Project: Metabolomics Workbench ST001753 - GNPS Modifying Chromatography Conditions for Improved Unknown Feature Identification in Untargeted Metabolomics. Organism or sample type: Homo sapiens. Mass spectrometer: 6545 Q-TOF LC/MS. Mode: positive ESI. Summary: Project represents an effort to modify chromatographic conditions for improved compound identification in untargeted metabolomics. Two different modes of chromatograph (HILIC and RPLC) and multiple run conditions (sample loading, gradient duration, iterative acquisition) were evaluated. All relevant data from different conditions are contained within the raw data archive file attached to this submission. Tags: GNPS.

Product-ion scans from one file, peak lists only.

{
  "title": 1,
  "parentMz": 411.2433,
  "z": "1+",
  "peak_list": [[127.991, 11], [141.971, 53], [142.008, 12], [155.986, 59], [170.002, 84], [184.017, 66], [198.033, 78], [212.048, 100], [226.065, 81], [240.080, 56], [253.087, 13], [254.096, 59], [267.103, 20], [268.111, 45], [282.125, 36], [295.135, 14], [309.151, 16], [336.174, 21]]
}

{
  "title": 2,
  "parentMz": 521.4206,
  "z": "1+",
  "peak_list": [[57.070, 19], [71.086, 15], [83.086, 15], [97.101, 26], [99.044, 31], [101.060, 21], [111.044, 52], [111.117, 15], [129.054, 22], [184.073, 36], [239.163, 13], [391.354, 24], [405.371, 47], [461.395, 14], [467.386, 41], [485.402, 35], [503.407, 100], [504.409, 23]]
}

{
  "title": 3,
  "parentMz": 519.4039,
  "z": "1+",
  "peak_list": [[83.085, 8], [95.085, 6], [99.080, 5], [109.101, 7], [123.115, 7], [125.094, 6], [161.132, 7], [171.102, 11], [184.072, 6], [279.230, 7], [369.278, 5], [395.279, 7], [460.250, 6], [465.372, 12], [483.382, 11], [501.394, 30], [502.398, 5], [519.397, 100]]
}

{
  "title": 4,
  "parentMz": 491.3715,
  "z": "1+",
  "peak_list": [[95.086, 2], [239.161, 100], [240.165, 3], [275.197, 29], [276.200, 4], [439.352, 2], [475.380, 2], [491.369, 36]]
}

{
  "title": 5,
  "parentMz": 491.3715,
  "peak_list": [[239.161, 100], [240.165, 4], [275.197, 18], [293.206, 2], [491.369, 29]]
}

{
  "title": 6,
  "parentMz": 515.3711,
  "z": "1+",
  "peak_list": [[245.149, 2], [247.166, 100], [248.169, 5], [265.176, 68], [266.180, 3], [273.181, 52], [274.184, 2], [291.192, 22], [293.207, 2], [515.368, 8]]
}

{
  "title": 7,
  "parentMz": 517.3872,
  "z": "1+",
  "peak_list": [[235.128, 3], [237.145, 100], [238.148, 4], [239.161, 3], [303.228, 12], [517.386, 44]]
}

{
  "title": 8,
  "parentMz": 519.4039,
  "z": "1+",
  "peak_list": [[81.070, 2], [83.086, 2], [97.101, 2], [104.107, 5], [184.073, 5], [239.161, 100], [240.163, 7], [247.164, 2], [295.226, 4], [303.228, 16], [321.235, 5], [389.340, 2], [403.356, 2], [465.371, 2], [483.378, 3], [501.389, 8], [502.395, 2], [519.401, 83]]
}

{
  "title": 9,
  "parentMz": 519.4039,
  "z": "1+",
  "peak_list": [[81.070, 2], [83.086, 2], [104.106, 3], [123.079, 2], [135.114, 2], [147.065, 3], [163.145, 2], [184.073, 6], [203.140, 2], [239.161, 83], [240.167, 3], [247.166, 3], [295.222, 5], [303.229, 18], [321.235, 3], [483.386, 4], [501.390, 9], [519.401, 100]]
}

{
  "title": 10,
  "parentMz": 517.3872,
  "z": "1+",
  "peak_list": [[67.055, 2], [83.086, 2], [109.101, 3], [219.136, 2], [237.144, 12], [239.161, 100], [240.164, 4], [245.150, 6], [293.208, 4], [295.222, 5], [301.213, 27], [303.225, 3], [321.237, 9], [517.387, 45]]
}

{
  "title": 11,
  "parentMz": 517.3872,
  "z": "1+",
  "peak_list": [[219.135, 6], [237.144, 12], [239.161, 100], [240.164, 4], [245.150, 6], [295.223, 8], [301.212, 25], [302.213, 3], [303.228, 3], [321.239, 11], [467.388, 2], [517.388, 34]]
}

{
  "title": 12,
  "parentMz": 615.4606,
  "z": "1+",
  "peak_list": [[281.246, 2], [335.218, 1], [337.233, 23], [338.238, 1], [615.459, 100]]
}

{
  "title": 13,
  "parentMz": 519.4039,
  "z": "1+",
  "peak_list": [[184.074, 5], [239.161, 100], [240.164, 6], [303.228, 19], [321.238, 2], [323.252, 2], [501.393, 3], [519.400, 50]]
}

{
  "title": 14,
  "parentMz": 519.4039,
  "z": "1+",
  "peak_list": [[184.072, 4], [239.161, 100], [240.164, 5], [303.228, 21], [321.239, 3], [501.393, 2], [519.401, 39]]
}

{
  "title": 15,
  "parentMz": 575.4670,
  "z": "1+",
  "peak_list": [[67.055, 12], [81.069, 12], [95.086, 15], [97.100, 9], [109.101, 9], [139.112, 9], [185.117, 22], [279.230, 32], [305.247, 9], [373.345, 9], [403.355, 14], [447.346, 7], [461.360, 26], [463.340, 9], [521.435, 9], [539.446, 14], [557.454, 100], [558.457, 10]]
}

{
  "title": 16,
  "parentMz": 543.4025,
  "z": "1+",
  "peak_list": [[46.065, 1], [149.135, 1], [155.103, 1], [163.145, 1], [175.148, 1], [184.073, 1], [245.151, 6], [246.152, 1], [263.161, 7], [265.176, 12], [266.181, 1], [303.233, 1], [321.112, 1], [321.239, 20], [322.241, 2], [433.283, 1], [525.384, 1], [543.401, 100]]
}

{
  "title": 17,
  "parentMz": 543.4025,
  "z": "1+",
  "peak_list": [[46.066, 1], [146.981, 1], [184.070, 1], [245.150, 6], [247.165, 1], [261.146, 1], [263.160, 7], [265.177, 9], [266.178, 1], [303.232, 1], [319.221, 2], [321.238, 17], [322.242, 1], [462.439, 1], [525.382, 1], [543.401, 100]]
}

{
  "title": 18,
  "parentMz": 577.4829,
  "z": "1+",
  "peak_list": [[69.070, 12], [81.069, 20], [83.085, 14], [97.101, 18], [109.101, 9], [111.116, 10], [121.100, 25], [123.116, 11], [139.111, 24], [185.117, 65], [263.236, 17], [279.229, 26], [375.360, 19], [391.356, 25], [435.345, 20], [541.457, 20], [559.470, 100], [560.472, 11]]
}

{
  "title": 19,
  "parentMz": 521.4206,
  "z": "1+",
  "peak_list": [[67.054, 19], [71.086, 11], [81.070, 16], [97.101, 14], [101.059, 14], [111.044, 27], [115.039, 22], [184.072, 26], [223.170, 13], [263.236, 13], [343.262, 11], [349.310, 14], [391.355, 28], [405.372, 11], [467.386, 23], [485.398, 26], [503.408, 100], [521.414, 68]]
}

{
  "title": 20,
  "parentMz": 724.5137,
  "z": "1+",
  "peak_list": [[184.072, 66], [692.485, 100], [693.488, 15]]
}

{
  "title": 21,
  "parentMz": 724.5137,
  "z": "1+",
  "peak_list": [[184.072, 61], [692.484, 100], [693.488, 13]]
}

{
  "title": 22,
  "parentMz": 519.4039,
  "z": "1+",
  "peak_list": [[239.161, 100], [240.164, 3], [303.229, 18], [377.263, 4], [519.401, 27]]
}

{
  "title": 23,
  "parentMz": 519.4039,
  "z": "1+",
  "peak_list": [[239.161, 100], [240.164, 4], [303.229, 18], [519.401, 24]]
}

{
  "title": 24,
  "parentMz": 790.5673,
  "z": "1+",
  "peak_list": [[86.098, 3], [104.107, 2], [184.073, 59], [185.071, 1], [650.436, 2], [690.468, 7], [772.549, 5], [790.557, 100]]
}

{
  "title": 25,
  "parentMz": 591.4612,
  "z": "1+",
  "peak_list": [[46.065, 1], [123.116, 1], [171.099, 1], [191.139, 1], [207.171, 1], [279.231, 3], [311.218, 19], [312.220, 2], [319.223, 1], [339.246, 1], [419.348, 1], [463.337, 1], [537.430, 1], [545.453, 1], [555.438, 3], [573.452, 2], [574.454, 1], [591.459, 100]]
}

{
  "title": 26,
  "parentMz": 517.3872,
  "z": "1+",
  "peak_list": [[100.111, 2], [123.116, 2], [237.146, 11], [247.166, 60], [263.158, 3], [265.176, 26], [275.197, 19], [276.199, 2], [293.208, 100], [294.211, 6], [295.223, 3], [303.228, 4], [517.385, 24]]
}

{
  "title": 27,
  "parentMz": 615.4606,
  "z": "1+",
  "peak_list": [[69.069, 1], [83.085, 1], [157.078, 1], [161.133, 1], [195.099, 1], [199.020, 14], [211.147, 1], [279.229, 1], [281.243, 1], [317.209, 1], [335.220, 2], [336.218, 1], [337.235, 2], [379.030, 1], [439.355, 3], [473.321, 2], [597.435, 1], [615.458, 100]]
}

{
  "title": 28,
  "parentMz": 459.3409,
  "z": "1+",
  "peak_list": [[46.065, 1], [57.070, 3], [131.070, 1], [131.084, 1], [175.078, 1], [235.049, 3], [291.113, 13], [347.176, 40], [348.178, 2], [403.236, 9], [423.357, 1], [459.343, 100]]
}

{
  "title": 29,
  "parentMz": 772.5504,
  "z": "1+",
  "peak_list": [[184.073, 67], [754.537, 100], [755.540, 15], [772.545, 5]]
}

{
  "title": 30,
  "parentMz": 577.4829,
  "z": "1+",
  "peak_list": [[81.070, 12], [83.086, 15], [97.101, 13], [111.116, 11], [121.100, 13], [139.111, 22], [171.101, 11], [185.117, 40], [263.237, 11], [279.231, 33], [297.203, 29], [357.350, 11], [375.361, 19], [391.355, 38], [435.347, 19], [541.460, 17], [559.470, 87], [577.477, 100]]
}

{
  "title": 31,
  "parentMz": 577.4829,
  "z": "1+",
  "peak_list": [[81.070, 18], [83.085, 13], [95.086, 14], [97.101, 19], [121.101, 12], [139.112, 25], [171.100, 14], [185.117, 55], [279.232, 36], [297.203, 32], [375.361, 30], [391.356, 37], [435.346, 15], [523.450, 11], [541.458, 22], [559.471, 86], [560.475, 14], [577.477, 100]]
}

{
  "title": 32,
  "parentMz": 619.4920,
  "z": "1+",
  "peak_list": [[46.065, 1], [337.232, 1], [338.235, 1], [339.249, 10], [340.251, 2], [341.255, 1], [619.488, 100]]
}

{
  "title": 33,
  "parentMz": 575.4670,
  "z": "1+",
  "peak_list": [[95.085, 7], [123.117, 8], [157.084, 8], [279.230, 16], [389.342, 16], [407.326, 8], [425.340, 19], [441.294, 6], [441.370, 8], [443.352, 14], [459.376, 7], [461.362, 100], [462.366, 14], [521.431, 10], [539.443, 22], [557.453, 56], [558.460, 10], [575.460, 67]]
}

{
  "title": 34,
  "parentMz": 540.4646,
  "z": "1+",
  "peak_list": [[69.069, 3], [83.086, 6], [85.028, 3], [95.086, 3], [109.100, 3], [115.038, 3], [123.116, 4], [179.181, 4], [189.165, 6], [207.174, 16], [223.169, 5], [225.183, 17], [263.235, 3], [469.403, 7], [487.414, 11], [505.424, 100], [506.425, 12], [523.431, 6]]
}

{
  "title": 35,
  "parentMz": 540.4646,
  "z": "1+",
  "peak_list": [[81.070, 7], [83.086, 6], [85.028, 7], [95.085, 4], [97.100, 5], [109.102, 7], [125.133, 5], [179.179, 7], [189.164, 8], [207.174, 28], [223.169, 4], [225.185, 25], [243.194, 5], [469.402, 9], [487.413, 8], [505.423, 100], [506.428, 12], [523.438, 6]]
}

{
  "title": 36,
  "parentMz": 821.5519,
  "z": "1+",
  "peak_list": [[86.096, 3], [146.980, 2], [184.072, 7], [185.076, 1], [637.478, 1], [638.483, 7], [761.474, 1], [762.473, 16], [763.476, 1], [803.544, 3], [804.551, 9], [821.548, 100]]
}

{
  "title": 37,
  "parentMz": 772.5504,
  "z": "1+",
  "peak_list": [[133.086, 2], [184.073, 75], [754.537, 100], [755.540, 15], [772.543, 14]]
}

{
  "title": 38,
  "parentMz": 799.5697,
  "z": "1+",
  "peak_list": [[184.073, 50], [185.076, 8], [781.556, 100], [782.559, 11], [799.564, 5]]
}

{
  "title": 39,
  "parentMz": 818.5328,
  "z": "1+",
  "peak_list": [[86.097, 4], [184.074, 1], [635.463, 10], [636.472, 1], [759.455, 18], [760.457, 3], [818.529, 100]]
}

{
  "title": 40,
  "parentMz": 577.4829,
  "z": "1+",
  "peak_list": [[69.070, 8], [81.070, 11], [83.086, 7], [93.069, 7], [95.086, 10], [97.101, 12], [109.102, 8], [125.097, 11], [149.132, 7], [279.233, 16], [391.358, 16], [405.369, 9], [463.377, 28], [523.450, 11], [541.461, 26], [559.469, 97], [560.473, 12], [577.477, 100]]
}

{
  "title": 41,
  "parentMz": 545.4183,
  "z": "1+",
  "peak_list": [[104.107, 3], [121.067, 1], [135.119, 1], [151.145, 1], [184.071, 4], [215.178, 1], [247.166, 20], [265.177, 17], [273.181, 9], [275.194, 2], [295.223, 21], [296.230, 2], [303.230, 5], [319.223, 1], [321.238, 40], [322.241, 2], [527.474, 2], [545.416, 100]]
}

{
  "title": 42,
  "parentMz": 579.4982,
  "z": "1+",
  "peak_list": [[69.070, 11], [81.070, 20], [97.101, 21], [109.101, 10], [111.115, 12], [121.101, 26], [123.115, 9], [139.112, 32], [171.101, 17], [185.117, 100], [279.232, 15], [293.246, 11], [377.376, 15], [401.341, 9], [525.464, 9], [543.472, 18], [561.486, 86], [579.493, 77]]
}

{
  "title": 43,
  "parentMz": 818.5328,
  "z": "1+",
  "peak_list": [[86.097, 4], [184.072, 3], [635.463, 8], [636.471, 1], [759.454, 23], [760.457, 3], [818.531, 100]]
}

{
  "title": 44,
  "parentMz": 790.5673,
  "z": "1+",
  "peak_list": [[184.073, 100], [754.534, 3], [756.552, 20], [757.556, 3], [772.548, 21], [773.549, 4], [790.556, 13]]
}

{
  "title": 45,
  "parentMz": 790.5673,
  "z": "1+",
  "peak_list": [[184.073, 100], [754.536, 2], [756.552, 17], [757.552, 3], [772.547, 23], [773.550, 5], [790.557, 13]]
}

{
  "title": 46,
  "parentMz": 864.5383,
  "peak_list": [[613.478, 3], [737.470, 9], [796.546, 100], [797.550, 14], [805.496, 2]]
}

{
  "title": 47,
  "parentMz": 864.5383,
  "peak_list": [[184.073, 3], [613.476, 3], [737.472, 8], [796.545, 100], [797.547, 13], [805.485, 3], [864.547, 22]]
}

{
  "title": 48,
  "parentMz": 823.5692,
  "peak_list": [[184.072, 82], [185.075, 13], [805.556, 100], [806.563, 32], [823.561, 19]]
}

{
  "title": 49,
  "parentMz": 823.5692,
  "peak_list": [[184.072, 66], [185.077, 8], [764.484, 3], [805.554, 100], [806.565, 28], [823.564, 15]]
}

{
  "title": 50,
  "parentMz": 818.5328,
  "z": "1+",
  "peak_list": [[83.049, 1], [86.097, 3], [184.072, 6], [185.077, 1], [385.276, 1], [635.461, 5], [636.464, 1], [759.454, 22], [760.461, 3], [767.918, 1], [772.480, 1], [818.529, 100]]
}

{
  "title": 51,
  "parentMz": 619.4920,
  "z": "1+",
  "peak_list": [[46.065, 1], [184.071, 1], [339.250, 15], [340.252, 1], [619.489, 100]]
}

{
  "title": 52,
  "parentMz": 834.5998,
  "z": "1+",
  "peak_list": [[236.235, 7], [264.268, 7], [474.465, 9], [492.476, 100], [493.481, 11], [510.486, 10], [654.528, 3], [816.582, 51], [817.582, 7]]
}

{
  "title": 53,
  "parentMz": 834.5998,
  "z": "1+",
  "peak_list": [[236.236, 10], [264.268, 6], [474.466, 7], [492.476, 100], [493.480, 9], [510.487, 6], [654.527, 2], [816.581, 43], [817.583, 8]]
}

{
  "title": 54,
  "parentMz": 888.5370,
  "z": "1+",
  "peak_list": [[86.096, 2], [637.473, 2], [761.465, 4], [820.545, 100], [821.545, 14], [888.547, 15]]
}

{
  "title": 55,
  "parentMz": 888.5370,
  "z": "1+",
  "peak_list": [[637.475, 2], [761.469, 7], [820.546, 100], [821.550, 15], [888.547, 17]]
}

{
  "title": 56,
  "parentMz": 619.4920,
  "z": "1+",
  "peak_list": [[339.249, 22], [340.255, 1], [619.490, 100]]
}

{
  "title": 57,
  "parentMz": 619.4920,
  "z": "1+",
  "peak_list": [[262.169, 1], [268.261, 1], [318.104, 1], [339.249, 20], [340.255, 1], [560.169, 1], [609.871, 1], [619.489, 100]]
}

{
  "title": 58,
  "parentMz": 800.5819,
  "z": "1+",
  "peak_list": [[184.073, 53], [782.570, 100], [783.572, 13], [800.578, 4]]
}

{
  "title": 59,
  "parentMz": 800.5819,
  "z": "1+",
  "peak_list": [[184.073, 53], [782.570, 100], [783.572, 13], [800.578, 4]]
}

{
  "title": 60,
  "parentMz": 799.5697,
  "peak_list": [[184.073, 84], [185.076, 5], [781.556, 59], [782.568, 100], [799.566, 6]]
}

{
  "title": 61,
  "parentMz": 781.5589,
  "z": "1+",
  "peak_list": [[118.121, 2], [184.073, 97], [185.076, 13], [622.488, 3], [763.520, 7], [781.554, 100]]
}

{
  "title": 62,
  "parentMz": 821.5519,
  "peak_list": [[86.097, 3], [184.073, 45], [638.482, 6], [761.474, 2], [762.475, 18], [763.483, 5], [804.553, 90], [821.549, 100]]
}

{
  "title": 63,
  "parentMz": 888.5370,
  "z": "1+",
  "peak_list": [[637.477, 2], [761.470, 6], [820.545, 100], [821.546, 16], [888.542, 16]]
}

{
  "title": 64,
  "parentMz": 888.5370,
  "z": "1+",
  "peak_list": [[761.472, 11], [820.546, 100], [821.547, 16], [888.550, 13]]
}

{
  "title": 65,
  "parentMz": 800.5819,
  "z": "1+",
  "peak_list": [[184.073, 61], [782.569, 100], [783.571, 12], [800.578, 7]]
}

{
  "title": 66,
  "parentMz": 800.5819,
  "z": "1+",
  "peak_list": [[184.073, 65], [782.569, 100], [783.572, 13], [800.577, 7]]
}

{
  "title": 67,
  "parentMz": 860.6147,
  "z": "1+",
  "peak_list": [[262.253, 17], [500.482, 9], [518.492, 100], [519.495, 14], [536.504, 10], [537.504, 2], [842.597, 46], [843.600, 8]]
}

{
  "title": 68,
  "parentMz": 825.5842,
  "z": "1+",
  "peak_list": [[184.072, 61], [185.076, 10], [807.573, 100], [808.578, 11], [825.580, 13]]
}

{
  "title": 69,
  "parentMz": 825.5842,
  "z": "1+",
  "peak_list": [[184.072, 63], [185.075, 11], [807.570, 100], [808.578, 16], [825.576, 8]]
}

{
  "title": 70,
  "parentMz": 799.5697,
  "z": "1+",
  "peak_list": [[184.073, 76], [185.076, 7], [781.557, 100], [782.562, 14], [799.567, 12]]
}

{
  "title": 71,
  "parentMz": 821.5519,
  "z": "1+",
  "peak_list": [[86.095, 2], [131.104, 1], [184.070, 1], [638.485, 5], [761.467, 2], [762.475, 16], [763.485, 1], [804.553, 4], [821.548, 100]]
}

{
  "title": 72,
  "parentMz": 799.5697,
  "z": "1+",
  "peak_list": [[184.073, 69], [185.076, 8], [781.556, 100], [782.559, 10], [799.566, 10]]
}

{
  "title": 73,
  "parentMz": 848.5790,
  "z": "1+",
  "peak_list": [[86.095, 5], [184.072, 73], [250.251, 6], [488.480, 5], [506.491, 31], [507.498, 4], [524.505, 4], [665.506, 3], [789.494, 8], [830.573, 100], [831.571, 19], [848.571, 75]]
}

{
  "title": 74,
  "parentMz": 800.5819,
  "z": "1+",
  "peak_list": [[184.073, 86], [185.076, 3], [782.566, 100], [783.572, 16], [800.576, 26]]
}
